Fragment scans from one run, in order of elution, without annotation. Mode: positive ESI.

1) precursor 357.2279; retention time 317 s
m/z (Th)     RA
=========================
357.2239     10000
355.2868     2698
355.2504     1082
355.2145     1830
321.2386     1067
283.0930     1113
261.1588     1021
239.1167     1052
179.0670     2363
163.0766     5532
129.0885     1219
123.0862     1097
111.0857     1372
105.0359     1356

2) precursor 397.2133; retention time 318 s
m/z (Th)     RA
=========================
395.2677     8998
395.1658     10000
395.1204     5312
379.2604     4627
371.2180     3313
356.2077     3564
309.1713     4062
296.2071     4062
251.1650     3876
233.0730     7564
215.1026     3125
210.1968     3502
138.0596     3876
83.0252      3313

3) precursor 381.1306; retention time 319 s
m/z (Th)     RA
=========================
381.1257     10000
379.2418     941
347.2090     711
341.0322     502
323.1874     513
295.1151     502
257.1484     690
254.1088     492
209.1638     638
192.1267     502
181.0420     607
163.1090     596
105.0345     659
98.9869      513

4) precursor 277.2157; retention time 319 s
m/z (Th)     RA
=========================
277.2119     10000
260.1746     1699
259.1534     1893
250.2189     2768
249.1686     1845
233.1330     2524
218.0888     2768
185.1192     1796
179.1016     4419
165.1623     2960
165.0877     3835
109.1008     2039
107.0769     3107
93.0763      2669

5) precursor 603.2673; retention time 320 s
m/z (Th)     RA
=========================
585.3242     739
366.1357     2040
365.1359     10000
337.1033     1038
337.0781     683
335.1898     786
291.1662     739
262.1199     973
261.1036     2507
249.1277     739
227.1293     748
195.0990     729
190.0895     748
181.0591     720

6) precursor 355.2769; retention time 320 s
m/z (Th)     RA
=========================
353.2253     8842
353.1254     6667
295.0417     7828
293.1386     7393
283.1361     6667
200.0485     8842
193.1175     9565
183.1035     6958
179.0791     7537
169.1122     6667
137.1024     7102
135.0482     10000
121.1014     6523
95.0879      7537

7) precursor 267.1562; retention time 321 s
m/z (Th)     RA
=========================
251.1806     8961
250.1725     5063
249.1771     6884
204.0798     5842
191.1060     6492
160.9909     5972
133.0978     7271
131.0830     10000
125.0932     4284
110.1006     6751
101.0611     8569

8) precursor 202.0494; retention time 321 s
m/z (Th)     RA
=========================
202.0522     10000
161.0619     1317
132.1018     367

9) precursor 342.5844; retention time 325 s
m/z (Th)     RA
=========================
283.0256     7104
282.9677     1039
281.0291     1079
265.0189     1066
239.0065     2072
215.1235     764
212.9834     697
164.9604     630
164.0781     1428
163.0755     7485
149.0592     5884
125.0986     643
106.0377     1072
105.0336     10000

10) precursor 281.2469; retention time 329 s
m/z (Th)     RA
=========================
263.2373     8540
263.2159     6230
245.2267     9650
221.2255     4470
199.1637     4671
180.1435     4120
179.1449     10000
173.0887     4170
161.1327     6831
149.1292     4771
125.1339     7335
97.1031      7135
97.0923      7035
83.0769      6030

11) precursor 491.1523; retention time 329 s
m/z (Th)     RA
=========================
489.2822     1659
475.1107     4954
389.0768     1530
371.0751     2542
334.0898     10000
334.0470     2554
285.0648     1671
277.1627     1177
267.0575     1329
197.0161     2683
179.0022     1365
160.9884     3342
149.0583     3352
105.0315     5352

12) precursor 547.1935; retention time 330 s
m/z (Th)     RA
=========================
545.3794     234
545.3333     248
528.2139     206
339.1055     310
338.2416     214
338.1060     2544
337.1032     10000
336.9981     330
233.0850     673
233.0620     575
233.0285     200

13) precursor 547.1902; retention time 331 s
m/z (Th)     RA
=========================
545.3467     254
545.3046     245
545.1884     500
371.1718     237
339.1110     202
338.1112     2494
338.0654     341
337.1039     10000
293.2092     251
261.0839     211
234.0714     378
233.0775     1556
213.1116     344

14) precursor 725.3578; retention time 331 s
m/z (Th)     RA
=========================
723.4814     432
723.4047     392
693.4032     285
457.2924     303
412.2397     2942
412.1909     454
411.2347     10000
381.2591     485
381.1652     316
339.0953     276
338.1006     663
337.1040     2573
123.1099     271
118.0849     396

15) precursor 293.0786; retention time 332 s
m/z (Th)     RA
=========================
293.0798     10000
291.1887     1687
277.2119     1031
276.2048     335
273.1549     308
258.9812     321
255.1066     361
249.2185     776
245.1059     522
241.1804     468
189.1026     683
151.1993     281
149.0623     1459
115.1135     696

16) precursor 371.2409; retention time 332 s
m/z (Th)     RA
=========================
355.2275     6138
351.2523     7044
308.1440     5000
262.1280     4924
227.0618     4622
203.1724     4547
193.0895     4924
189.1202     4924
189.1012     6440
175.0986     4318
155.1592     5378
143.0904     5987
107.0843     9320
97.1024      10000

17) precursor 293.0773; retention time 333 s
m/z (Th)     RA
=========================
293.0765     10000
291.1739     2413
277.1891     735
277.1599     942
275.1800     1426
231.0534     1127
223.1308     1058
211.1776     1586
206.1230     828
193.1121     1265
181.1136     1127
165.0912     1149
149.0572     3608
107.0837     1356

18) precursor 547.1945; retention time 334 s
m/z (Th)     RA
=========================
545.3482     942
545.2643     487
479.1251     320
369.1905     362
339.2437     724
338.1062     2196
338.0107     293
337.2251     390
337.1040     10000
264.1311     288
261.1007     367
233.0852     1290
233.0393     399
109.0682     330

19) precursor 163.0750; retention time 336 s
m/z (Th)     RA
=========================
163.0730     10000
144.0969     1207
105.0323     1844
105.0131     1000

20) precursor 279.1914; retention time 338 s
m/z (Th)     RA
=========================
277.1827     10000
262.2382     4575
261.2296     6704
261.1516     4575
236.1190     7343
171.0818     6598
168.1494     4255
165.0922     5425
161.1256     5320
141.1332     6492
133.0506     4255
113.0980     7126
109.0997     5853
95.0883      5320

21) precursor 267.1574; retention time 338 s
m/z (Th)     RA
=========================
267.1551     10000
265.1357     535
259.0616     1538
251.1881     2241
251.1190     2241
239.1992     1907
222.2215     2474
217.0309     1472
181.0473     1639
141.0914     1171
137.0963     1438

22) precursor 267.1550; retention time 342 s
m/z (Th)     RA
=========================
265.1762     4135
251.1863     10000
251.1569     1984
249.2045     3471
249.1410     5455
233.1845     4381
231.2147     2397
215.0190     4135
179.0348     1654
141.0925     3553
123.0829     3389
105.0151     3721
99.0448      5540
95.0843      4381

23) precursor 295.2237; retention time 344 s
m/z (Th)     RA
=========================
295.2228     10000
293.2146     1700
279.2325     1185
278.1931     598
277.1800     1742
253.1501     588
220.1849     753
211.1175     608
167.0378     701
141.1195     732
136.1196     701
123.0743     887
107.0863     1361
95.0701      691

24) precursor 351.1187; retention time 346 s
m/z (Th)     RA
=========================
351.1159     10000
349.2126     1229
349.1831     556
347.1867     576
327.1798     712
241.1953     585
237.1304     605
235.1127     507
233.0724     595
195.0716     517
189.1608     497
135.0794     576
123.0051     663
99.0517      556

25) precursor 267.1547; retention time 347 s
m/z (Th)     RA
=========================
265.1789     5889
262.0522     6998
251.2007     9222
249.1740     6552
245.0235     5112
206.1653     10000
159.0848     7667
155.0462     5220
137.1275     5889
123.1139     8885
109.0964     6109
107.0898     6667
95.0880      5331
81.0653      8330

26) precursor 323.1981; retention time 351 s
m/z (Th)     RA
=========================
321.1830     4612
307.2645     2874
305.7800     3893
269.1178     8922
269.0940     2636
267.1375     10000
235.2006     2874
213.0389     5748
211.0779     8267
205.1264     2995
193.0499     2934
169.1586     6049
156.9901     8267
141.1315     3294

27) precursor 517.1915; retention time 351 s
m/z (Th)     RA
=========================
515.3759     1057
382.1974     1109
351.1034     1074
307.1143     2131
305.0940     953
261.1116     1179
261.0798     1404
233.0770     10000
231.0977     953
193.0776     2288
150.0671     1421
149.0617     3813
127.1494     936
95.0905      1057

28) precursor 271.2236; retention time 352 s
m/z (Th)     RA
=========================
271.2234     10000
253.1631     749
235.2138     1721
235.1465     911
215.1849     891
213.1382     1053
167.1187     992
151.1542     1660
151.1110     769
125.1243     1356
123.1203     1559
121.0853     972
95.0820      1235
91.0610      1498

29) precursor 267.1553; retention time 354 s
m/z (Th)     RA
=========================
265.1477     4119
251.1965     10000
250.1760     6473
250.1234     4237
249.2350     1766
249.1343     3767
233.0681     6238
209.1023     6238
198.1592     9179
141.0545     4472
135.1201     6593
95.0619      6118

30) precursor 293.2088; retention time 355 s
m/z (Th)     RA
=========================
293.2067     10000
291.1836     1115
252.1632     293
247.2090     753
245.2026     430
215.0290     420
195.1371     479
182.0469     293
165.1628     538
161.1321     547
159.1031     450
141.1247     606
125.0920     577
98.9885      821

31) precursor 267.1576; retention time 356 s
m/z (Th)     RA
=========================
265.2614     5301
251.1958     9546
249.1808     10000
233.1050     3634
231.2130     7722
231.1134     6209
167.1319     4091
167.1017     8183
161.0574     7876
121.0986     8029

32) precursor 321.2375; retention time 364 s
m/z (Th)     RA
=========================
321.2351     10000
303.1921     1304
301.1798     877
281.2537     2346
279.1036     1256
267.1281     924
263.2307     995
207.1231     1327
204.2589     663
119.0508     1019

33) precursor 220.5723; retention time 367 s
m/z (Th)     RA
=========================
215.0049     1483
196.9978     2546
164.9283     418
164.0723     1825
163.9709     646
163.0741     10000
160.9923     1901
106.0276     912
105.0353     9580

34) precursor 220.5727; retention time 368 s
m/z (Th)     RA
=========================
217.8271     1312
215.0291     965
203.9724     3127
179.0131     2625
178.0819     2124
164.0815     1081
163.0752     7954
105.0321     10000

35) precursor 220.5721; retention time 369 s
m/z (Th)     RA
=========================
215.0152     3767
214.9610     1644
204.9681     1335
200.9756     1541
163.2045     685
163.0747     10000
160.9900     2089
109.0792     2329
105.0306     6094
81.0726      2089

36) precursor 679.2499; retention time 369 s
m/z (Th)     RA
=========================
677.4527     231
366.1374     1809
365.1337     10000
338.1063     564
337.1016     2644

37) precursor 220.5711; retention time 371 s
m/z (Th)     RA
=========================
215.0224     1508
211.9789     2000
201.1629     1421
191.0528     1218
164.0780     1246
164.0475     1624
163.0779     10000
105.0343     4290
105.0159     1478

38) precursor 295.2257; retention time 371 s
m/z (Th)     RA
=========================
295.2218     5352
278.2177     3457
277.2147     10000
277.1609     1600
259.2082     1318
250.2241     1357
249.2150     781
241.1897     1460
199.0773     858
161.0932     820
153.0882     807
121.0996     1114
121.0690     756
105.0735     1421

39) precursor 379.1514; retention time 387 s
m/z (Th)     RA
=========================
379.1469     10000
377.3268     733
377.2297     2368
365.1581     1354
364.2483     940
363.3098     2330
341.2892     1109
341.1595     865
321.0627     1109
257.0740     1128
244.1007     714
187.1341     1372
145.0941     977
128.8758     771

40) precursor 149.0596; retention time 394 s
m/z (Th)     RA
=========================
149.0604     10000
105.0340     1229

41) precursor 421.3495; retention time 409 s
m/z (Th)     RA
=========================
421.3474     7515
367.1793     2180
349.1749     899
315.2871     886
293.1128     2103
271.2646     1002
240.1521     1429
239.1470     10000
237.0497     1932
227.2361     710
180.9908     5806
177.1125     1317
133.0866     3110
89.0605      1438

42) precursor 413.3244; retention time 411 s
m/z (Th)     RA
=========================
411.3778     6022
411.3266     7725
411.2339     9431
406.4790     10000
395.3229     7042
393.2767     7840
393.2384     7495
243.1341     6361
232.1930     8064
195.1338     5907
187.1508     8518
163.1504     6703
159.1156     7840
137.1230     6361

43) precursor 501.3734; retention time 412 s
m/z (Th)     RA
=========================
501.3732     10000
499.3786     510
499.3468     299
499.1719     424
443.3207     291
371.1247     177
309.1697     430
299.2552     263
261.0776     316
175.1212     260
175.1020     177
159.0615     208
127.1440     205
117.0895     236

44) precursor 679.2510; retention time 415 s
m/z (Th)     RA
=========================
677.4771     8232
677.2900     285
367.1414     407
367.0980     202
366.1362     2678
365.1324     10000
365.0512     333
355.2812     1159
338.1073     782
338.0621     346
337.1038     4548
227.1204     228
163.0639     241

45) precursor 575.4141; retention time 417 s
m/z (Th)     RA
=========================
575.4100     10000
573.3904     217
573.3292     91
415.3567     325
398.3404     292
397.3449     1373
366.1433     253
365.1371     798
338.1077     112
337.0971     694
261.1109     641
233.0773     143
177.1694     132
162.1429     90

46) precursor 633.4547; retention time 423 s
m/z (Th)     RA
=========================
633.4523     10000
631.4160     757
631.2653     238
631.2216     442
630.2299     853
578.3513     207
442.3411     200
365.1248     299
337.0997     778
333.1915     231
231.0653     258
209.1339     231
105.0761     268
105.0385     248

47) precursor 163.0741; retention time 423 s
m/z (Th)     RA
=========================
163.0720     10000
106.0335     1332
105.0358     6187

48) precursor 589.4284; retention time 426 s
m/z (Th)     RA
=========================
589.4256     10000
587.4046     714
429.3676     500
412.3428     603
411.3746     1692
411.3256     905
409.3512     699
393.3467     1442
337.1032     1302
297.2399     493
272.2055     500
261.1095     655
209.1163     530
189.1217     618

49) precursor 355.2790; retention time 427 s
m/z (Th)     RA
=========================
355.2785     10000
353.3300     742
353.2630     1870
349.2724     529
338.3516     569
338.3264     610
331.2988     1412
263.2371     1077
225.0822     1036
163.0625     549
143.1102     681
127.0993     630
104.0720     651
101.0673     671

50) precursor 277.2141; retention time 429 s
m/z (Th)     RA
=========================
275.2432     6831
274.0686     3167
233.1211     10000
205.1059     5502
201.1463     6334
191.0633     8662
161.1262     5999

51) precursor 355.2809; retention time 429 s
m/z (Th)     RA
=========================
355.2801     10000
353.2692     1847
353.2372     880
337.2712     545
335.2646     466
332.3096     616
332.2354     493
331.3047     1073
314.3010     528
313.2934     634
271.2173     457
226.2098     624
207.1514     563
172.1250     545

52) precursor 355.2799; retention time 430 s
m/z (Th)     RA
=========================
355.2768     10000
353.2589     1630
353.2273     1006
349.3163     721
332.2961     488
331.2959     1104
319.2853     533
313.2947     526
313.2370     398
175.1443     660
165.1527     578
131.0641     480
109.1032     563
96.0125      405

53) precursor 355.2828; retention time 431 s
m/z (Th)     RA
=========================
355.2791     10000
353.2713     1067
353.1789     878
336.3068     895
324.6699     1549
314.2929     930
311.1779     895
310.2972     1273
295.1955     809
222.0290     809
165.0882     930
159.0778     1119
147.1013     826
139.1420     740

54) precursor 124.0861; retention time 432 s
m/z (Th)     RA
=========================
124.0876     10000
84.9623      2296

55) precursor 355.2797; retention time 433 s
m/z (Th)     RA
=========================
355.2778     10000
353.2575     2095
353.1106     1071
339.2841     1276
336.3069     724
332.2934     1543
331.2744     1654
300.1563     866
299.2481     709
245.2046     945
232.2195     787
142.1755     1197
139.1481     771
109.1049     977

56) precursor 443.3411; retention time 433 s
m/z (Th)     RA
=========================
443.3352     10000
441.3157     4453
425.3442     1104
389.1757     728
355.2613     837
345.1713     825
243.2131     947
233.0604     1044
193.1946     740
177.1630     1359
177.0292     753
173.1069     1177
97.0901      716
95.0767      704

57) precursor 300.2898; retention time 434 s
m/z (Th)     RA
=========================
300.2856     10000
283.9952     1454
282.2897     4570
281.2532     3057
256.9972     1603
233.0775     1572
207.1756     1365
181.1318     1454
139.1090     1483
137.0963     1899
125.1308     1483
109.0873     1750
97.1131      2612
83.0882      2167

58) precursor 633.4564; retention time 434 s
m/z (Th)     RA
=========================
633.4555     10000
631.4235     857
631.3857     623
630.4016     314
541.4800     185
411.3324     170
381.3242     176
338.0943     274
337.0951     909
329.3054     208
323.1357     173
291.2469     162
221.1405     176
124.0930     188

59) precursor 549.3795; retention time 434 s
m/z (Th)     RA
=========================
549.3732     10000
547.3682     953
382.1573     544
351.2030     384
339.1070     637
338.1097     439
337.1023     4407
337.0456     693
310.2339     508
239.1467     508
233.0581     779
193.1612     415
163.0797     408
115.0761     390

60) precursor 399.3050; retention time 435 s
m/z (Th)     RA
=========================
399.3104     10000
397.3311     1063
397.2615     803
383.2852     579
380.2933     673
361.2328     614
323.2716     579
311.2122     590
266.1765     626
264.2040     909
197.1107     590
171.1047     850
166.1614     779
97.0664      767

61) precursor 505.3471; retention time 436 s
m/z (Th)     RA
=========================
505.3462     10000
503.2965     662
503.2553     431
502.3730     1537
502.2549     356
485.3300     681
467.3095     393
276.2274     393
273.1815     350
262.2115     350
199.0771     375
189.1212     425
185.1250     350
109.0991     387

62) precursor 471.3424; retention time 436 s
m/z (Th)     RA
=========================
471.3362     10000
469.3456     1719
371.2183     1969
371.1699     2336
343.1289     1757
315.1375     1603
297.1802     1969
287.0813     3438
261.1111     2008
225.1644     1680
219.1213     2104
191.1776     2240
185.0011     2317
161.1317     2856

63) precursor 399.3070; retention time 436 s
m/z (Th)     RA
=========================
399.3106     10000
397.3369     527
382.3630     699
381.3458     665
381.3166     504
379.3268     1008
351.3418     710
265.2270     1088
249.2264     802
215.0104     504
199.0783     641
150.0663     458
147.1016     699
126.1346     939

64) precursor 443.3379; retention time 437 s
m/z (Th)     RA
=========================
443.3361     10000
441.3193     2930
441.2712     1333
427.3515     751
425.3249     573
409.3566     638
390.1482     676
389.1538     620
315.0854     704
283.2765     770
273.1130     657
233.0734     714
179.0671     695
111.1124     563

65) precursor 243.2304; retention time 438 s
m/z (Th)     RA
=========================
201.1271     8423
196.1423     4561
183.0660     8772
167.1275     10000
103.0733     3333
88.0697      2807

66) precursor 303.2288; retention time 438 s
m/z (Th)     RA
=========================
210.1422     4033
145.0837     10000
128.1414     3613
107.0752     4200

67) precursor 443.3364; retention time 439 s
m/z (Th)     RA
=========================
443.3399     10000
441.3222     2156
441.2803     874
422.3780     825
409.3437     922
407.3036     689
301.1961     631
286.1623     728
233.0853     1388
233.0386     689
211.1709     631
211.1448     709
179.0654     815
105.0586     631

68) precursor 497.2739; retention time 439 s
m/z (Th)     RA
=========================
495.3521     5051
495.2550     10000
480.3882     5507
479.4072     8560
441.2109     7859
365.1952     3895
338.2992     2456
285.2899     2281
223.1273     2315
221.1410     2245
217.1648     2665
177.1076     2386
163.1329     2631
99.0765      2876

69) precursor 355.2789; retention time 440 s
m/z (Th)     RA
=========================
355.2817     10000
353.3032     433
339.2892     551
332.3119     541
331.8439     453
331.2995     1674
289.2350     541
279.2375     738
271.1539     443
223.1721     532
222.0455     689
197.1359     433
170.1958     502
97.1004      443

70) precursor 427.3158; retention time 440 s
m/z (Th)     RA
=========================
398.1734     6699
391.3104     5876
381.3133     10000
346.1895     6699
313.0755     5359
301.1659     5359
284.1369     6388
279.2044     6081
279.1541     5359
267.2254     6182
217.1565     6287
191.1075     5359
165.1359     7110
163.1088     5670

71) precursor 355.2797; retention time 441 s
m/z (Th)     RA
=========================
355.2794     10000
353.2707     597
353.0765     559
332.3026     900
331.3039     1763
225.0804     540
222.0549     1033
187.1001     550
175.1193     616
171.1054     758
155.1747     531
118.0777     559
114.0813     540
99.0772      635

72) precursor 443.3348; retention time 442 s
m/z (Th)     RA
=========================
443.3341     10000
441.3875     816
441.3173     2693
425.3345     1129
406.3525     871
401.2629     844
389.1539     898
367.3090     830
277.0410     803
265.2647     925
243.2527     776
199.1135     762
183.0618     898
161.0971     1824

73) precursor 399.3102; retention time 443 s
m/z (Th)     RA
=========================
399.3092     10000
397.3280     2117
371.2931     439
361.3092     599
269.1472     353
237.1829     446
237.1538     359
233.0434     406
213.0625     380
207.1685     399
203.1776     399
199.1291     340
185.0092     313
95.0785      366

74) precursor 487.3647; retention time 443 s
m/z (Th)     RA
=========================
485.3367     10000
484.4033     4666
484.3736     4000
471.3321     3778
469.3481     4369
453.3687     4962
409.3106     4369
313.1237     5259
297.2356     4221
284.0734     3778
254.1214     3851
202.1037     4962
195.1071     4666
175.1480     5480

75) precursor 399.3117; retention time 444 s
m/z (Th)     RA
=========================
397.2904     10000
339.1472     5241
325.1395     5049
269.2167     4763
234.0192     5429
233.1549     4382
213.1217     4857
205.1598     4763
147.1195     4763
127.0691     4763
125.1216     5621
123.1207     7716
107.0776     6766
95.0911      6383

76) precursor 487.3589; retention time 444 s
m/z (Th)     RA
=========================
487.3649     10000
485.3885     2972
485.3466     5162
485.2935     1486
485.2397     1568
485.1912     1729
484.4143     1810
414.2050     1541
301.2147     1541
288.2009     1486
243.1604     1919
211.0358     1649
139.0974     1649
107.0704     1757

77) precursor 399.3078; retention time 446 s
m/z (Th)     RA
=========================
399.3030     10000
397.4194     702
397.3061     616
397.2711     1199
381.3323     681
333.0794     648
331.0155     648
281.1457     702
247.2309     713
233.1927     767
227.1282     616
184.1237     583
183.1720     734
105.0711     648

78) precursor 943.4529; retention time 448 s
m/z (Th)     RA
=========================
603.3200     908
602.3196     3657
601.3108     10000
546.2584     258
545.2556     293
545.2239     240
528.2311     254
527.2454     480
489.1886     256
443.1835     379
443.1609     383
315.0945     1132
259.0336     410
179.0716     445

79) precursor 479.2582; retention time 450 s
m/z (Th)     RA
=========================
479.2628     10000
477.3640     1183
477.3263     1375
460.3498     1202
459.3172     1680
427.3746     1470
423.1759     2766
413.3398     1584
367.1446     1545
332.2343     1355
289.2149     1965
277.1981     1450
217.0366     1718
101.0237     1240

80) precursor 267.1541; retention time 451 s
m/z (Th)     RA
=========================
267.1540     10000
249.1172     991
233.2034     800
233.1081     1067
213.1239     914
140.9515     343
109.1061     895

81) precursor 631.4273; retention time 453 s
m/z (Th)     RA
=========================
631.4329     10000
629.4540     1072
628.4316     345
628.3709     448
612.4605     410
425.2535     334
365.1371     399
337.0956     607
317.2442     437
296.2394     323
275.1753     383
173.0725     492
171.1104     356
118.0841     334

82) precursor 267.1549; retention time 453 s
m/z (Th)     RA
=========================
267.1541     10000
265.2455     1500
251.2302     1265
249.1487     1647
249.1111     2059
163.1451     323
163.1182     1500
155.1044     1853
107.0880     1265

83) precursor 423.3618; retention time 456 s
m/z (Th)     RA
=========================
423.3631     7539
421.3362     5605
421.2894     2927
405.3570     4116
403.2880     2458
367.1891     4033
293.0711     2708
245.2200     2404
237.0429     3286
187.1257     2734
180.9922     10000
173.1627     2375
167.0407     2598
163.1420     2487

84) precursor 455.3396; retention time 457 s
m/z (Th)     RA
=========================
455.3354     10000
453.3403     659
453.3013     480
438.3433     595
437.3349     1650
419.3362     405
395.3103     349
299.2281     424
269.0684     389
237.1476     365
231.2122     401
187.1440     421
177.0564     413
95.0841      357

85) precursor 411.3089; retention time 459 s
m/z (Th)     RA
=========================
411.3059     10000
409.3094     550
409.2848     688
395.3508     347
394.2453     330
393.3312     978
351.1543     330
341.2846     365
323.2531     324
303.2239     318
301.2405     388
246.1122     417
159.1049     399
121.1018     417

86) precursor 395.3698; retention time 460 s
m/z (Th)     RA
=========================
395.3657     10000
393.3448     1364
337.1035     1541
295.2465     1642
292.2397     1768
290.2915     1666
256.2392     1945
171.1165     1490
149.1315     1389
145.1003     1591
119.8465     1718
109.1039     2096
95.0826      1970
93.0670      1642

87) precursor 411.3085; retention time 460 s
m/z (Th)     RA
=========================
411.3088     10000
409.2365     976
395.3080     847
323.2682     902
293.1617     1031
265.1563     865
257.9751     1068
237.1531     884
232.2036     1086
223.0022     884
209.1855     976
177.1645     902
107.0858     1031
97.1063      1124

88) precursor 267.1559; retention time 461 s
m/z (Th)     RA
=========================
267.1566     10000
265.2505     2098
251.2307     988
250.1444     535
249.1395     823
248.2386     926
205.1916     1008
163.1395     1357
136.1258     967
121.1092     1501
95.0834      885
91.0365      967

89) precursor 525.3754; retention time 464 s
m/z (Th)     RA
=========================
525.3770     10000
523.3513     9131
523.2534     452
487.3642     416
465.3591     423
429.2824     545
313.2683     523
283.1962     530
267.1266     495
263.0580     739
239.2309     430
209.1253     480
144.0731     487
99.0433      645

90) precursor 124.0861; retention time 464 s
m/z (Th)     RA
=========================
124.1203     1239
124.0836     10000
124.0370     1327
123.0520     1012

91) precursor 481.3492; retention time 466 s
m/z (Th)     RA
=========================
481.3506     10000
479.3490     668
478.3922     848
465.3815     784
239.2256     707
227.1261     1195
201.1006     668
196.1237     720
189.1169     1028
171.1024     2352
124.0923     1054
123.1149     694
97.1032      681
95.0818      1581

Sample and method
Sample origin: Homo sapiens
Instrument: maXis
Treatment: decomposition of donor body outdoors
Method: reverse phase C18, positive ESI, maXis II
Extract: 80% methanol
Material: skin swab
Clinical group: deceased
Project: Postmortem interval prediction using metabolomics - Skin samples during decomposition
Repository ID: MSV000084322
